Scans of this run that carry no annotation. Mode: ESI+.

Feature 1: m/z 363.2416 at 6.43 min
over 60%: 197.1179, 211.1335 | 5 to 25%: 100.1115, 196.1131, 198.1228, 212.1376 | up to 5%: 203.0943

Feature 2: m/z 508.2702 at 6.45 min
over 60%: 235.1336, 508.2699 | 25 to 60%: 236.1406 | 5 to 25%: 220.1105, 234.1275, 237.1426 | up to 5%: 268.1313

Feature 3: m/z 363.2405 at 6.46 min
over 60%: 197.1197, 211.1339 | 25 to 60%: 100.1138 | 5 to 25%: 121.0976, 131.0815, 158.9964, 167.0217, 182.1061, 183.1018, 196.1133, 198.1133, 203.0956, 204.0696, 210.1320, 212.1392, 224.9445, 245.1284, 301.3504

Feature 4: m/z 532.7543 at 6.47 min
over 60%: 396.1869 | 25 to 60%: 396.6886 | 5 to 25%: 183.1058, 199.0965, 210.1239, 211.1321, 241.1067, 253.1243, 256.0734, 262.1627, 269.1246, 274.1444, 297.1187, 352.1584, 352.6601, 359.1624, 462.2444, 495.2515

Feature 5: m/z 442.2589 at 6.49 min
over 60%: 197.1182 | 25 to 60%: 211.1332, 442.2591 | 5 to 25%: 196.1120, 198.1214, 212.1367, 427.2380 | up to 5%: 210.1271

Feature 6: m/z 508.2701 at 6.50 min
over 60%: 235.1337, 508.2697 | 25 to 60%: 236.1401 | 5 to 25%: 220.1105, 234.1272, 237.1442 | up to 5%: 268.1317

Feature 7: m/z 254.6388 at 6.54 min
over 60%: 221.1184, 235.1340, 236.1412 | 25 to 60%: 220.1105 | 5 to 25%: 162.0563, 163.0629, 164.0704, 178.0768, 179.0843, 194.1074, 205.0910, 206.0980, 207.1047, 208.1068, 219.1087, 222.1219, 234.1269, 237.1459

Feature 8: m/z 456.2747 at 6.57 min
over 60%: 183.1028 | 25 to 60%: 197.1184, 211.1342 | 5 to 25%: 182.0938, 184.1049, 196.1103, 198.1186, 212.1358, 456.2735 | up to 5%: 210.1351

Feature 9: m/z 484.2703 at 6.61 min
over 60%: 197.1178 | 5 to 25%: 196.1118, 198.1215, 213.0769

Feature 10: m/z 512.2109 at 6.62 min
over 60%: 227.1285, 512.2110 | 25 to 60%: 239.0743, 240.0807 | 5 to 25%: 199.0993, 212.1052, 223.0978, 225.1113, 226.1228, 228.1333, 238.0673, 241.0829 | up to 5%: 146.0600, 211.0984, 213.1102, 272.0690, 288.1572, 312.2937

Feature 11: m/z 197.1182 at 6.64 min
over 60%: 182.0939, 197.1194 | 25 to 60%: 155.0834, 181.0872 | 5 to 25%: 154.0757, 156.0839, 166.0769, 167.0840, 180.0795, 183.0968, 195.1032 | up to 5%: 153.0717, 194.0979

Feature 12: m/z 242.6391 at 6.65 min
over 60%: 183.1026, 197.1185 | 5 to 25%: 146.0595, 181.0869, 182.0955, 184.1058, 196.1098, 198.1236 | up to 5%: 169.0870

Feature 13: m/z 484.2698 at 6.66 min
over 60%: 197.1181 | 5 to 25%: 196.1117, 198.1214 | up to 5%: 183.1019

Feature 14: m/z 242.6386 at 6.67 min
over 60%: 183.1015 | 25 to 60%: 182.0945, 197.1176 | 5 to 25%: 146.0581, 166.0755, 181.0874, 184.1080, 196.1105, 198.1193 | up to 5%: 131.0500

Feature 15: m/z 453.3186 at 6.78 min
over 60%: 183.1020, 453.3161 | 25 to 60%: 182.0926, 341.1790, 359.1884 | 5 to 25%: 91.0583, 112.0691, 115.0382, 120.0824, 131.0490, 132.1081, 146.0604, 167.0207, 185.1362, 211.1349, 343.1894, 360.1944, 451.2968

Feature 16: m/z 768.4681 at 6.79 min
over 60%: 183.1025 | 5 to 25%: 182.0971, 184.1049, 349.2326, 441.2287 | up to 5%: 605.3888, 623.4083

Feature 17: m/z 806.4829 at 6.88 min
over 60%: 197.1186 | 25 to 60%: 470.2539 | 5 to 25%: 196.1096, 198.1198, 469.2452, 471.2564 | up to 5%: 183.0994

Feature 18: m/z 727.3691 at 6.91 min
over 60%: 454.2339 | 25 to 60%: 455.2380 | 5 to 25%: 182.1063, 199.1088, 453.2285 | up to 5%: 456.2373

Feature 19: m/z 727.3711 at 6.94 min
over 60%: 454.2346 | 25 to 60%: 455.2370 | 5 to 25%: 182.1049, 199.1094, 453.2279, 456.2390

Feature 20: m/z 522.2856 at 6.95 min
over 60%: 522.2842 | 25 to 60%: 249.1493, 250.1565 | 5 to 25%: 235.1349, 248.1409, 251.1587 | up to 5%: 183.1022, 207.1016, 234.1270, 282.1443

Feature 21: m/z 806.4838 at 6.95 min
over 60%: 197.1179 | 5 to 25%: 196.1119, 198.1216, 469.2514, 470.2510, 471.2567 | up to 5%: 183.1052, 515.3317

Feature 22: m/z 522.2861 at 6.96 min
over 60%: 249.1487, 522.2851 | 25 to 60%: 250.1560 | 5 to 25%: 233.1179, 234.1241, 235.1349, 248.1404, 265.1096, 282.1505 | up to 5%: 85.0270, 183.1049, 197.1279, 199.1040, 237.1219, 251.1626, 253.1786, 310.0699, 505.2528

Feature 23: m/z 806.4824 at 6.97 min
over 60%: 197.1182 | 5 to 25%: 183.1037, 196.1130, 198.1219, 469.2445, 470.2554, 471.2638 | up to 5%: 515.3378

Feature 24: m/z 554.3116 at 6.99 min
over 60%: 522.2861 | 25 to 60%: 207.1024, 249.1488, 523.2897 | 5 to 25%: 206.0970, 208.1062, 250.1542, 267.1591, 496.2688, 512.2665, 521.2798, 524.2914, 554.3115

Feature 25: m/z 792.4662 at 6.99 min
over 60%: 183.1023 | 5 to 25%: 182.0961, 184.1073 | up to 5%: 197.1171, 401.2296, 519.3294

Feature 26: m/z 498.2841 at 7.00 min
over 60%: 197.1178 | 5 to 25%: 198.1234, 211.1351 | up to 5%: 196.1145

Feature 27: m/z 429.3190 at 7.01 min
over 60%: 429.3174 | 5 to 25%: 115.0370, 174.1496, 324.3242 | up to 5%: 147.1178, 156.1365, 167.0722, 183.0993, 183.1165, 197.1194, 203.1796, 204.9747, 211.1334, 325.3254, 337.2676, 361.8096, 371.2291, 427.3307

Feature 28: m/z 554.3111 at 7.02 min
over 60%: 522.2866 | 25 to 60%: 207.1027, 249.1500, 523.2855 | 5 to 25%: 206.0993, 208.1065, 211.1344, 250.1578, 251.1638, 496.2686, 512.2575, 521.2816, 524.2886, 554.3113 | up to 5%: 234.1233, 248.1430, 267.1668, 281.1664

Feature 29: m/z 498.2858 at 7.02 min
over 60%: 211.1339 | 25 to 60%: 197.1181, 498.2846 | 5 to 25%: 198.1212, 210.1284, 212.1378

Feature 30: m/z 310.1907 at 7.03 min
over 60%: 197.1182, 211.1339 | 5 to 25%: 120.0795, 121.0875, 162.0560, 195.1018, 196.1129, 198.1235, 210.1265, 212.1369, 237.1001, 246.1481, 247.1519, 251.1183

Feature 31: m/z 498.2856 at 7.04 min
over 60%: 211.1338 | 25 to 60%: 197.1181, 498.2853 | 5 to 25%: 198.1215, 210.1274, 212.1374 | up to 5%: 196.1117

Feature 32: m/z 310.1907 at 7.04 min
over 60%: 197.1181, 211.1332 | 25 to 60%: 246.1499, 251.1183 | 5 to 25%: 120.0819, 121.0906, 182.0936, 195.0998, 196.1138, 198.1225, 209.1063, 210.1284, 212.1410, 224.1316, 237.1000, 238.1084, 247.1506, 252.1223

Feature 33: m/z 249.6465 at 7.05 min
over 60%: 197.1179 | 5 to 25%: 196.1120, 198.1221, 211.1342 | up to 5%: 212.1387

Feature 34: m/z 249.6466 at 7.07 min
over 60%: 197.1179 | 5 to 25%: 196.1117, 198.1213, 211.1339 | up to 5%: 146.0592, 182.0952

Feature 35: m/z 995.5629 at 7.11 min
over 60%: 211.1337, 498.2856 | 25 to 60%: 499.2888 | 5 to 25%: 210.1275, 212.1368, 497.2792, 500.2938

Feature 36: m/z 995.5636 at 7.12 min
over 60%: 211.1341, 498.2859 | 25 to 60%: 499.2891 | 5 to 25%: 210.1276, 212.1373, 497.2809, 500.2950

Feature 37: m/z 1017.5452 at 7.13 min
over 60%: 520.2693 | 25 to 60%: 521.2722 | 5 to 25%: 211.1318, 519.2589

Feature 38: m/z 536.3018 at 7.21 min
over 60%: 536.3023 | 25 to 60%: 263.1650 | 5 to 25%: 207.1040, 234.1279, 235.1355, 264.1706, 506.2567 | up to 5%: 183.0974, 221.1247, 233.1142, 249.1489, 262.1631, 263.0618, 265.1757, 266.1170, 296.1680, 492.2404, 505.2489

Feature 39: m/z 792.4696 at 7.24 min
over 60%: 183.1030 | 5 to 25%: 182.0954, 184.1047, 197.1171 | up to 5%: 501.3232

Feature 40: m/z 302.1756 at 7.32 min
over 60%: 197.1187, 265.1343 | 25 to 60%: 183.1031 | 5 to 25%: 182.0974, 184.1057, 196.1108, 198.1212, 266.1341 | up to 5%: 181.0859

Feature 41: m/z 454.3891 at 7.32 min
over 60%: 183.1026 | 5 to 25%: 85.0300, 126.0946, 137.0592, 165.0728, 172.9920, 182.0932, 182.1365, 184.1101, 202.1656, 212.1372, 237.2090, 287.0943, 293.2816, 299.9697, 335.1680, 411.3490, 454.3882

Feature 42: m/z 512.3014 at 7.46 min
over 60%: 211.1341 | 25 to 60%: 197.1182 | 5 to 25%: 196.1111, 198.1212, 210.1279, 212.1369, 512.2999 | up to 5%: 184.0739, 239.1658

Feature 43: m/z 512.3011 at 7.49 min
over 60%: 211.1330 | 25 to 60%: 197.1193 | 5 to 25%: 86.0942, 104.1066, 182.1037, 184.0779, 198.1199, 199.0972, 210.1292, 212.1363, 222.0867, 223.0995, 224.0986, 241.1111, 253.1988, 341.3069, 510.3891, 512.3029

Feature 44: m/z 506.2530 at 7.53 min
over 60%: 105.0693 | 25 to 60%: 249.1117 | 5 to 25%: 106.0736, 119.0482 | up to 5%: 111.0430, 121.0623, 250.1156

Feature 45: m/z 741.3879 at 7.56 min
over 60%: 454.2344, 468.2501 | 25 to 60%: 213.1246, 455.2368 | 5 to 25%: 182.1056, 183.1124, 199.1088, 212.1181, 453.2274, 467.2435, 469.2520 | up to 5%: 214.1266, 326.1508, 456.2399

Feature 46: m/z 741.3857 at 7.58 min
over 60%: 454.2342, 468.2508 | 25 to 60%: 213.1240, 455.2366 | 5 to 25%: 182.1056, 183.1129, 199.1082, 212.1177, 214.1280, 453.2277, 467.2421, 469.2539 | up to 5%: 326.1490, 456.2391

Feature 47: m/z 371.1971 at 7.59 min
over 60%: 182.1054 | 25 to 60%: 213.1231, 344.1662, 358.1765 | 5 to 25%: 115.9578, 163.0607, 168.0890, 169.0983, 181.0984, 183.1124, 188.0723, 189.0756, 190.0903, 199.1045, 238.1208, 256.1333, 288.1613, 354.1434

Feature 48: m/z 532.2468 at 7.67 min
over 60%: 211.1337 | 25 to 60%: 197.1194, 532.2471 | 5 to 25%: 183.1015, 198.1210, 210.1280, 212.1363, 496.2719 | up to 5%: 427.3163

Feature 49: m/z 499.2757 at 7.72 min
over 60%: 211.1337 | 25 to 60%: 197.1180 | 5 to 25%: 196.1105, 210.1282, 212.1370, 482.2550 | up to 5%: 198.1227, 483.2516

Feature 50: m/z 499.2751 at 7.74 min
over 60%: 211.1335 | 25 to 60%: 197.1182 | 5 to 25%: 198.1216, 210.1266, 212.1367, 482.2545 | up to 5%: 196.1116, 483.2604

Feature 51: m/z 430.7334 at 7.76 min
over 60%: 211.1337 | 25 to 60%: 235.0973 | 5 to 25%: 210.1284, 212.1377, 234.0914, 236.1017 | up to 5%: 237.1119

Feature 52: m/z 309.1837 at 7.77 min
over 60%: 197.1178, 211.1337, 265.1334 | 25 to 60%: 196.1112 | 5 to 25%: 198.1221, 210.1268, 212.1370, 250.1108, 264.1245, 266.1369 | up to 5%: 249.1025, 277.0959

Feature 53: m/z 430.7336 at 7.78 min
over 60%: 211.1335 | 25 to 60%: 235.0968 | 5 to 25%: 210.1282, 212.1374, 234.0922, 236.1005, 345.1704

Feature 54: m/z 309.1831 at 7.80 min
over 60%: 197.1180, 211.1343 | 25 to 60%: 196.1112, 265.1332 | 5 to 25%: 198.1219, 210.1275, 212.1376, 249.1043, 250.1082, 264.1302, 266.1389, 277.0980

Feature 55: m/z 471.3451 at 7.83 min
over 60%: 471.3446 | 25 to 60%: 183.1011, 197.1174 | 5 to 25%: 95.0852, 181.0899, 198.1257, 211.1348, 223.1643, 262.2373 | up to 5%: 84.0895, 144.0389, 179.1465, 197.0360, 215.1049, 345.1789, 373.1917, 403.0541, 426.9830

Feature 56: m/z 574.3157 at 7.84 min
over 60%: 211.1338 | 5 to 25%: 197.1183, 210.1278, 212.1358

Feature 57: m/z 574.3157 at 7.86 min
over 60%: 211.1343 | 5 to 25%: 197.1166, 210.1264, 212.1381

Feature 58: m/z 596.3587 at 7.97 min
over 60%: 211.1332 | 25 to 60%: 197.1180, 596.3569 | 5 to 25%: 210.1278, 212.1375 | up to 5%: 196.1109

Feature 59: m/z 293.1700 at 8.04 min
over 60%: 197.1177 | 25 to 60%: 196.1123 | 5 to 25%: 182.0951, 198.1203, 210.1296, 211.1339, 212.1311, 263.1175, 264.1246

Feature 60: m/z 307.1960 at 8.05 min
over 60%: 197.1179 | 25 to 60%: 196.1118, 211.1337 | 5 to 25%: 198.1207, 210.1272, 212.1371, 264.1254, 265.1336 | up to 5%: 263.1182

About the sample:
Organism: Mus musculus
Acquired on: impact
Sample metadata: health: healthy; material: caecum tissue; extract: methanol-water (1:1); method: C18 RP-UHPLC, Bruker Maxis Impact, positive ESI
Data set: SEED Grants - Intestinal FXR agonism protects against colon cancer via secondary metabolites communication
Tags: SEED Grants, Mouse, GNPS, Metabolomics
Repository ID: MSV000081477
